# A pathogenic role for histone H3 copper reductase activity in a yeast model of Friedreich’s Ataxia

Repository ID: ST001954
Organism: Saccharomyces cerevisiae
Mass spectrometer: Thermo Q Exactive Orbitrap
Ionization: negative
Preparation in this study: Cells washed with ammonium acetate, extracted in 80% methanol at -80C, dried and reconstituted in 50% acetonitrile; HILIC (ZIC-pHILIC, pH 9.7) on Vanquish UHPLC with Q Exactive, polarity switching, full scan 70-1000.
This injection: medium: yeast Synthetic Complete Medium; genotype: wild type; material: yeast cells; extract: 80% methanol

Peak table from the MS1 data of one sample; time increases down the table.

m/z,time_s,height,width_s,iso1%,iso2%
445.191,739,6.4e5,29,15,-
369.197,739,5.2e5,54,13,-
564.331,739,4.5e5,17,-,-
145.121,739,3.3e5,17,-,-
77.271,739,3.2e5,14,-,-
393.221,739,2.8e5,17,-,-
77.384,739,2.4e5,14,-,-
383.191,739,2.3e5,20,-,-
96.618,739,2.2e5,14,-,-
86.804,739,2.2e5,17,-,-
157.122,739,2.0e5,451,-,-
557.303,739,1.7e5,23,-,-
112.086,739,1.6e5,20,-,-
130.332,739,1.4e5,14,-,-
558.302,739,1.3e5,45,-,-
251.093,739,1.1e5,23,-,-
182.987,739,1.1e5,157,-,-
122.023,739,1.0e5,35,-,-
143.106,739,8.5e4,236,-,-
109.039,739,6.1e4,77,-,-
173.137,742,5.9e5,23,-,-
347.286,742,4.0e5,26,-,-
131.121,742,1.7e5,20,-,-
113.071,742,1.4e5,17,-,-
375.210,742,1.3e5,17,-,-
369.185,742,1.2e5,20,-,-
115.039,742,1.1e5,240,-,-
173.117,745,7.0e5,26,-,-
127.050,745,6.8e5,74,-,-
195.085,745,4.8e5,70,-,-
172.920,745,1.4e5,26,-,-
257.086,745,7.8e4,35,-,-
173.044,748,1.1e6,23,-,-
131.045,748,1.4e5,12,-,-
144.065,748,8.0e4,234,-,-
138.986,751,1.1e5,110,-,-
301.199,751,8.8e4,18,-,-
161.044,751,6.9e4,98,-,-
162.956,751,6.9e4,162,-,-
178.059,751,6.2e4,38,-,-
284.267,751,5.9e4,210,-,-
381.202,751,5.6e4,22,-,-
170.100,751,5.4e4,22,-,-
82.028,751,5.4e4,207,-,-
831.481,751,4.3e4,12,-,-
256.236,754,8.0e4,210,-,-
112.984,754,7.7e4,210,-,-
918.538,754,6.5e4,12,-,-
185.111,754,6.2e4,204,-,-
129.054,754,5.5e4,210,-,-
123.019,754,4.5e4,94,-,-
155.058,754,4.5e4,15,-,-
307.150,754,4.0e4,12,-,-
92.042,754,3.5e4,204,-,-
521.982,754,3.3e4,31,-,-
293.175,754,2.6e4,65,-,-
131.045,757,1.8e5,25,-,-
717.420,757,1.3e5,41,-,-
115.002,757,1.2e5,187,-,-
239.139,757,1.1e5,216,-,-
238.108,757,7.9e4,207,-,-
891.530,757,7.7e4,12,37,-
145.084,757,6.1e4,9,-,-
119.053,757,5.8e4,41,-,-
147.066,757,5.4e4,201,-,-
968.527,757,5.4e4,12,-,-
171.138,757,5.3e4,204,-,-
182.971,757,4.8e4,204,-,-
86.023,757,3.9e4,207,-,-
243.061,757,3.4e4,163,-,-
385.162,757,3.3e4,19,-,-
119.033,757,3.1e4,201,-,-
559.274,757,2.7e4,16,-,-
906.525,757,2.6e4,12,-,-
180.065,757,2.5e4,159,-,-
226.107,757,2.2e4,25,-,-
346.055,757,2.2e4,98,-,-
306.015,757,1.9e4,75,-,-
155.081,757,1.7e4,142,-,-
112.998,757,1.6e4,177,-,-
543.309,760,1.5e5,39,19,-
667.432,760,5.9e4,16,-,-
97.039,760,4.8e4,204,-,-
238.912,760,4.8e4,118,-,-
639.261,760,4.3e4,19,-,-
147.028,760,4.0e4,51,-,-
377.149,760,3.7e4,68,-,-
815.395,760,3.4e4,16,-,-
828.409,760,3.3e4,16,-,-
482.960,760,3.2e4,71,-,-
157.060,760,2.9e4,105,-,-
141.066,760,2.6e4,35,-,-
655.302,760,2.4e4,16,-,-
309.075,760,2.4e4,61,-,-
154.081,760,2.4e4,19,-,-
128.050,760,2.2e4,170,-,-
120.011,760,2.2e4,32,-,-
187.096,760,2.1e4,198,-,-
132.029,763,1.4e6,41,4,-
116.927,763,8.3e5,19,-,-
